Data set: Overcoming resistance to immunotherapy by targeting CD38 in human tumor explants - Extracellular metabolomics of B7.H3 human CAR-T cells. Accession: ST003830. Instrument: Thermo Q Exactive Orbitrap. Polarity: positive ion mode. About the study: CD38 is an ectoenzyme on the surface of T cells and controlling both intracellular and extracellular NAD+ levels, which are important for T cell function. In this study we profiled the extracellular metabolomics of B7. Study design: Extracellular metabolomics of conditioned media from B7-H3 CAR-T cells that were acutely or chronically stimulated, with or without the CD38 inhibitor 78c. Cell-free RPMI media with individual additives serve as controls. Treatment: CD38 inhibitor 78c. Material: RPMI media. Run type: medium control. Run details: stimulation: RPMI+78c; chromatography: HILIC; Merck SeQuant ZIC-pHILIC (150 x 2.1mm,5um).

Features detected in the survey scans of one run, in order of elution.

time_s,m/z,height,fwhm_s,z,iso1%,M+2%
193,339.130,3.9e5,20,-,-,-
193,178.071,3.8e5,12,-,-,-
193,272.113,3.6e5,89,-,-,-
193,117.066,3.6e5,6,-,-,-
194,253.128,1.5e6,30,1,11,-
194,146.981,7.8e5,36,-,-,-
194,198.076,5.8e5,37,-,-,-
194,257.113,5.6e5,32,-,-,-
194,224.103,4.6e5,52,-,-,-
194,199.054,4.5e5,18,-,-,-
195,156.066,3.4e6,14,1,9,-
195,126.066,2.3e6,15,-,-,-
195,313.103,1.7e6,14,1,17,-
195,297.108,1.3e6,29,1,16,-
195,148.087,1.3e6,14,-,-,-
195,85.076,1.3e6,8,-,-,-
195,266.139,1.2e6,20,-,-,-
195,216.050,1.0e6,10,-,-,-
195,103.087,9.7e5,13,-,-,-
195,216.087,8.5e5,15,-,-,-
195,270.155,8.3e5,29,-,-,-
195,196.108,8.1e5,32,-,-,-
195,230.102,7.4e5,23,-,-,-
195,150.055,7.3e5,13,-,-,-
195,290.124,6.6e5,17,-,-,-
195,340.114,5.4e5,29,-,-,-
195,166.092,5.1e5,12,-,-,-
196,280.129,1.1e6,27,-,-,-
196,256.129,4.0e5,21,-,-,-
197,290.102,1.2e6,23,1,21,-
197,450.170,3.6e5,64,-,-,-
198,172.061,1.2e6,15,-,-,-
198,246.134,8.9e5,38,-,-,-
198,164.067,4.7e5,28,-,-,-
200,184.097,4.1e5,30,-,-,-
201,266.102,1.4e6,22,-,-,-
201,140.071,1.0e6,15,-,-,-
201,302.124,6.6e5,17,-,-,-
202,197.104,1.9e6,15,-,-,-
202,165.066,1.2e6,27,-,-,-
202,194.093,7.4e5,26,-,-,-
202,244.154,6.7e5,23,-,-,-
202,212.056,4.8e5,16,-,-,-
202,214.119,3.9e5,23,-,-,-
203,88.076,2.0e6,24,-,-,-
203,255.098,5.9e5,23,-,-,-
203,287.124,3.6e5,38,-,-,-
204,187.108,1.9e6,17,1,10,-
204,170.045,8.1e5,19,-,-,-
204,301.103,7.0e5,31,-,-,-
204,288.119,6.2e5,17,-,-,-
204,217.071,5.3e5,21,-,-,-
204,327.098,4.2e5,23,-,-,-
205,232.082,2.1e6,27,1,10,-
205,185.056,5.1e5,17,-,-,-
205,254.064,3.7e5,15,-,-,-
207,120.056,6.8e5,13,-,-,-
208,326.125,1.8e6,9,1,16,-
208,216.069,8.5e5,23,-,-,-
208,368.138,3.7e5,27,-,-,-
209,221.104,2.0e6,17,1,8,-
209,272.061,1.3e6,12,-,-,-
209,85.076,8.1e5,5,-,-,-
209,265.118,5.4e5,23,-,-,-
209,234.085,5.1e5,12,-,-,-
209,205.127,5.0e5,24,-,-,-
209,430.099,4.7e5,10,-,-,-
209,342.134,4.7e5,10,-,-,-
209,325.130,4.5e5,8,-,-,-
209,277.016,4.4e5,13,-,-,-
209,255.034,3.6e5,10,-,-,-
210,242.114,3.3e6,35,1,13,-
210,343.131,2.4e6,10,1,16,-
210,153.066,1.3e6,37,-,-,-
210,121.076,9.8e5,28,-,-,-
210,154.061,7.3e5,19,-,-,-
210,233.092,7.2e5,21,-,-,-
210,286.104,4.7e5,16,-,-,-
211,186.090,8.6e5,16,-,-,-
211,274.092,8.0e5,17,-,-,-
211,120.068,7.4e5,13,-,-,-
211,269.113,6.1e5,35,-,-,-
211,145.072,4.9e5,5,-,-,-
211,160.133,4.6e5,16,-,-,-
211,245.150,3.7e5,74,-,-,-
212,289.103,1.9e6,13,-,-,-
212,268.118,1.3e6,21,1,16,-
212,188.092,1.0e6,15,-,-,-
212,184.134,5.1e5,17,-,-,-
214,222.097,3.4e6,14,1,8,-
214,201.087,1.8e6,15,-,-,-
214,128.071,1.3e6,20,-,-,-
214,144.066,9.7e5,19,-,-,-
214,185.101,7.5e5,12,-,-,-
214,120.045,5.3e5,15,-,-,-
214,224.053,5.2e5,12,-,-,-
214,239.066,4.2e5,27,-,-,-
214,289.066,3.5e5,15,-,-,-
215,109.076,2.8e6,16,-,-,-
215,142.050,1.1e6,16,-,-,-
215,150.066,8.7e5,14,-,-,-
215,229.119,6.1e5,22,-,-,-
215,137.046,5.9e5,15,-,-,-
215,200.103,5.7e5,14,-,-,-
215,154.086,4.6e5,42,-,-,-
215,113.066,3.7e5,9,-,-,-
216,98.071,2.4e6,5,-,-,-
216,73.076,1.7e6,5,-,-,-
216,142.086,6.5e5,19,-,-,-
216,102.066,6.0e5,16,-,-,-
216,350.135,3.8e5,34,-,-,-
217,182.045,9.7e5,14,-,-,-
217,138.019,5.4e5,10,-,-,-
217,328.120,4.8e5,12,-,-,-
217,114.068,4.7e5,12,-,-,-
218,377.146,2.6e6,20,1,22,-
218,170.088,1.7e6,7,-,-,-
218,245.066,1.6e6,14,1,12,-
218,362.152,1.0e6,13,-,-,-
219,140.082,3.3e6,5,-,-,-
219,137.082,3.2e6,3,-,-,-
219,187.060,2.4e6,16,-,-,-
219,122.071,2.4e6,5,-,-,-
219,151.098,2.3e6,5,-,-,-
219,111.055,2.1e6,9,-,-,-
219,154.098,1.9e6,5,-,-,-
219,110.071,1.8e6,5,-,-,-
219,156.077,1.7e6,10,-,-,-
219,152.082,1.5e6,5,-,-,-
219,193.109,1.4e6,5,-,-,-
219,125.082,1.4e6,5,-,-,-
219,179.093,1.3e6,9,-,-,-
219,149.082,1.2e6,5,-,-,-
219,138.066,1.2e6,5,-,-,-
219,163.098,1.1e6,5,-,-,-
219,128.082,1.0e6,9,-,-,-
219,123.067,9.9e5,6,-,-,-
219,164.093,8.9e5,9,-,-,-
219,202.108,8.7e5,13,-,-,-
219,116.046,8.6e5,13,-,-,-
219,191.093,8.6e5,5,-,-,-
219,207.124,8.6e5,73,-,-,-
219,150.103,8.5e5,7,-,-,-
219,168.077,8.2e5,5,-,-,-
219,165.114,8.1e5,6,-,-,-
219,181.109,8.1e5,7,-,-,-
219,168.113,8.1e5,6,-,-,-
219,169.050,7.3e5,19,-,-,-
219,142.098,7.0e5,6,-,-,-
219,176.093,6.8e5,12,-,-,-
219,141.077,6.8e5,8,-,-,-
219,142.061,5.7e5,5,-,-,-
219,170.056,5.1e5,14,-,-,-
219,177.066,4.8e5,25,-,-,-
219,193.098,4.6e5,20,-,-,-
219,226.129,3.9e5,15,-,-,-
219,154.109,3.7e5,64,-,-,-
219,103.050,3.6e5,5,-,-,-
221,135.064,1.4e6,17,-,-,-
221,121.040,5.1e5,16,-,-,-
222,384.129,1.9e6,37,-,-,-
222,73.040,5.9e5,13,-,-,-
222,140.107,5.6e5,19,-,-,-
222,106.065,5.4e5,14,-,-,-
222,248.077,4.0e5,17,-,-,-
222,173.089,3.5e5,12,-,-,-
223,274.055,3.4e6,16,-,-,-
223,151.062,3.1e6,22,1,17,-
223,145.072,2.4e6,13,-,-,-
223,346.145,2.4e6,10,-,-,-
223,348.145,1.5e6,14,-,-,-
223,86.060,1.2e6,32,-,-,-
223,144.102,1.0e6,42,-,-,-
223,118.065,7.4e5,10,-,-,-
223,247.144,5.2e5,20,-,-,-
223,285.087,4.3e5,24,-,-,-
223,322.103,3.8e5,37,-,-,-
224,144.928,4.4e5,54,-,-,-
224,215.054,3.9e5,19,-,-,-
225,195.077,2.8e6,34,-,-,-
225,118.123,1.2e6,19,-,-,-
225,235.069,6.0e5,22,-,-,-
225,214.088,5.7e5,9,-,-,-
225,152.077,5.5e5,14,-,-,-
226,99.055,1.6e6,13,-,-,-
226,307.097,1.6e6,9,-,-,-
226,195.082,1.2e6,19,-,-,-
226,273.059,9.9e5,17,-,-,-
226,283.104,8.7e5,21,-,-,-
226,239.066,3.7e5,36,-,-,-
226,244.263,3.7e5,39,-,-,-
228,209.102,1.3e6,31,-,-,-
228,170.022,1.2e6,15,-,-,-
228,162.055,1.1e6,15,-,-,-
228,286.071,6.6e5,23,-,-,-
228,152.093,4.8e5,109,-,-,-
229,170.091,2.4e6,10,-,-,-
229,131.034,2.3e6,14,-,-,-
229,137.082,1.3e6,5,-,-,-
229,150.055,1.2e6,15,-,-,-
229,154.098,1.1e6,6,-,-,-
229,187.225,6.9e5,199,-,-,-
229,197.081,4.0e5,14,-,-,-
229,231.084,4.0e5,30,-,-,-
229,153.077,4.0e5,13,-,-,-
230,88.076,9.0e5,43,-,-,-
231,103.087,2.4e6,8,-,-,-
231,126.103,8.5e5,5,-,-,-
232,124.039,2.0e6,21,-,-,-
232,198.088,6.3e5,21,-,-,-
232,75.055,5.4e5,12,-,-,-
232,237.048,5.0e5,10,-,-,-
232,279.159,4.3e5,38,-,-,-
232,376.143,4.0e5,29,-,-,-
233,127.050,3.4e6,14,-,-,-
233,170.091,2.7e6,9,-,-,-
233,168.066,2.4e6,20,-,-,-
233,249.124,2.3e6,21,1,19,-
233,216.087,1.8e6,20,1,11,-
233,128.954,1.0e6,71,-,-,-
233,343.064,1.0e6,30,1,19,-
233,434.137,5.9e5,16,-,-,-
233,272.077,5.8e5,19,-,-,-
233,222.080,4.9e5,19,-,-,-
233,155.107,4.7e5,36,-,-,-
233,385.133,4.5e5,37,-,-,-
233,258.097,4.2e5,25,-,-,-
234,186.076,3.4e6,15,-,-,-
234,190.108,2.5e6,49,-,-,-
234,244.129,2.3e6,22,1,13,-
234,231.098,2.2e6,29,1,11,-
234,196.061,1.7e6,23,-,-,-
234,174.076,1.4e6,24,-,-,-
234,296.124,1.4e6,30,-,-,-
234,196.064,1.2e6,17,-,-,-
234,155.045,1.1e6,14,-,-,-
234,197.056,7.9e5,16,-,-,-
234,188.128,6.0e5,42,-,-,-
236,116.071,1.1e6,30,-,-,-
236,214.155,8.7e5,21,-,-,-
236,291.116,4.1e5,30,-,-,-
237,381.155,1.5e6,39,1,24,-
237,310.113,8.6e5,14,-,-,-
237,357.088,6.7e5,32,-,-,-
237,297.054,4.5e5,21,-,-,-
238,215.066,2.5e6,23,-,-,-
238,137.046,2.2e6,5,-,-,-
238,335.085,1.1e6,29,-,-,-
238,180.078,7.6e5,6,-,-,-
238,243.061,5.9e5,22,-,-,-
238,220.082,5.1e5,13,-,-,-
238,241.082,4.5e5,35,-,-,-
238,186.160,4.2e5,62,-,-,-
238,187.080,3.8e5,9,-,-,-
238,214.108,3.8e5,24,-,-,-
238,103.050,3.5e5,16,-,-,-
239,112.087,3.4e6,5,-,-,-
239,140.082,2.0e6,5,-,-,-
239,137.082,1.9e6,5,-,-,-
239,110.071,1.7e6,5,-,-,-
239,151.098,9.3e5,6,-,-,-
239,175.083,9.1e5,13,-,-,-
239,163.098,7.3e5,6,-,-,-
239,197.064,6.3e5,14,-,-,-
239,218.103,5.8e5,34,-,-,-
239,186.113,5.8e5,20,-,-,-
239,206.104,5.4e5,8,-,-,-
239,138.103,5.0e5,42,-,-,-
239,232.118,4.5e5,9,-,-,-
239,142.061,3.7e5,15,-,-,-
240,74.060,3.3e6,7,-,-,-
240,343.114,1.9e6,31,1,19,-
240,226.119,1.6e6,29,-,-,-
240,210.088,5.7e5,24,-,-,-
241,301.041,9.2e5,30,-,-,-
241,214.119,3.6e5,24,-,-,-
243,85.076,1.5e6,5,-,-,-
244,197.129,1.8e6,20,-,-,-
244,217.082,9.4e5,22,-,-,-
244,194.081,8.6e5,22,-,-,-
244,180.094,7.1e5,12,-,-,-
245,229.082,2.2e6,17,-,-,-
245,335.123,7.6e5,7,-,-,-
245,212.056,5.7e5,21,-,-,-
245,257.091,5.5e5,23,-,-,-
245,444.143,5.0e5,20,-,-,-
245,257.088,4.1e5,27,-,-,-
245,336.056,3.7e5,14,-,-,-
246,257.113,2.9e6,17,1,17,-
246,230.066,2.7e6,14,1,12,-
246,481.212,2.2e6,37,-,-,-
246,154.050,1.1e6,23,-,-,-
246,214.091,1.1e6,43,-,-,-
246,140.107,9.1e5,14,-,-,-
246,404.122,5.7e5,27,-,-,-
246,169.134,4.6e5,43,-,-,-
246,180.097,3.8e5,22,-,-,-
246,229.056,3.4e5,31,-,-,-
247,158.081,1.0e6,35,-,-,-
247,254.064,1.0e6,15,-,-,-
247,180.080,7.9e5,23,-,-,-
247,140.071,6.0e5,35,-,-,-
247,295.033,3.8e5,28,-,-,-
248,258.074,6.6e5,29,-,-,-
248,260.077,4.3e5,32,-,-,-
248,327.119,4.0e5,24,-,-,-
249,162.076,2.5e6,29,-,-,-
249,258.108,1.4e6,18,-,-,-
249,213.099,1.4e6,39,-,-,-
249,149.024,1.1e6,146,-,-,-
249,490.176,8.3e5,39,-,-,-
249,206.083,7.3e5,24,-,-,-
249,252.081,5.4e5,15,-,-,-
249,160.097,4.8e5,32,-,-,-
251,112.051,3.4e6,17,1,5,-
251,114.092,2.2e6,38,-,-,-
251,120.066,2.0e6,32,-,-,-
251,227.103,1.3e6,42,-,-,-
251,228.087,1.3e6,35,-,-,-
251,410.138,6.0e5,36,-,-,-
251,161.056,3.9e5,13,-,-,-
251,465.133,3.8e5,35,-,-,-
252,85.076,2.9e6,6,-,-,-
252,271.113,5.0e5,16,-,-,-
252,283.064,3.7e5,33,-,-,-
253,98.071,2.7e6,5,-,-,-
253,137.082,2.0e6,6,-,-,-
253,101.071,1.6e6,5,-,-,-
253,179.093,1.5e6,15,-,-,-
253,151.098,1.3e6,7,-,-,-
253,97.076,1.2e6,5,-,-,-
253,154.098,1.1e6,5,-,-,-
253,193.109,9.5e5,5,-,-,-
253,167.093,9.3e5,5,-,-,-
253,163.098,9.1e5,5,-,-,-
253,151.087,7.1e5,36,-,-,-
253,168.113,7.1e5,5,-,-,-
253,253.131,4.2e5,26,-,-,-
253,152.093,4.1e5,13,-,-,-
253,272.124,3.6e5,40,-,-,-
253,224.093,3.5e5,36,-,-,-
254,445.126,8.7e5,13,1,24,-
254,181.084,7.0e5,28,-,-,-
254,307.026,5.0e5,13,-,-,-
254,254.114,4.8e5,38,-,-,-
255,368.136,1.3e6,12,-,-,-
255,158.118,1.0e6,22,-,-,-
255,147.088,8.1e5,12,-,-,-
255,217.104,6.1e5,16,-,-,-
255,490.121,5.3e5,9,-,-,-
255,169.069,3.5e5,17,-,-,-
255,203.053,3.5e5,13,-,-,-
256,302.071,1.7e6,13,-,-,-
256,284.060,1.5e6,28,-,-,-
256,440.149,1.1e6,39,-,-,-
256,532.197,1.1e6,20,1,33,-
256,100.076,7.6e5,35,-,-,-
256,224.013,7.1e5,24,-,-,-
256,482.216,6.3e5,36,-,-,-
256,472.110,4.7e5,12,-,-,-
258,386.147,1.2e6,10,-,-,-
258,367.140,5.0e5,17,-,-,-
258,301.075,4.1e5,14,-,-,-
258,331.130,3.4e5,12,-,-,-
259,222.087,1.1e6,27,-,-,-
259,298.103,8.1e5,29,-,-,-
259,143.087,6.2e5,14,-,-,-
259,144.079,5.9e5,7,-,-,-
259,408.167,5.5e5,13,-,-,-
259,340.114,5.4e5,39,-,-,-
259,146.045,5.3e5,16,-,-,-
259,164.056,3.9e5,9,-,-,-
259,352.943,3.5e5,8,-,-,-
260,134.118,1.9e6,18,-,-,-
260,73.076,1.8e6,5,-,-,-
260,98.071,1.4e6,6,-,-,-
260,84.044,4.7e5,35,-,-,-
261,122.071,2.0e6,5,-,-,-
261,111.092,1.7e6,7,-,-,-
261,151.098,1.1e6,10,-,-,-
261,165.114,6.0e5,8,-,-,-
261,271.093,5.3e5,18,-,-,-
262,155.082,2.9e6,17,1,8,-
262,250.092,1.7e6,21,-,-,-
262,136.062,1.3e6,13,-,-,-
262,107.061,1.2e6,16,-,-,-
262,728.211,8.9e5,17,1,40,-
262,312.105,8.0e5,16,-,-,-
262,252.090,5.5e5,22,-,-,-
262,407.184,5.3e5,13,-,-,-
262,330.144,5.1e5,33,-,-,-
262,353.296,3.6e5,26,-,-,-
262,309.108,3.5e5,16,-,-,-
263,242.100,3.2e6,15,1,13,-
263,202.108,2.4e6,17,1,10,-
263,204.087,2.1e6,25,-,-,-
263,134.027,1.6e6,15,-,-,-
263,184.097,9.6e5,17,-,-,-
263,347.104,5.2e5,41,-,-,-
263,124.063,4.7e5,13,-,-,-
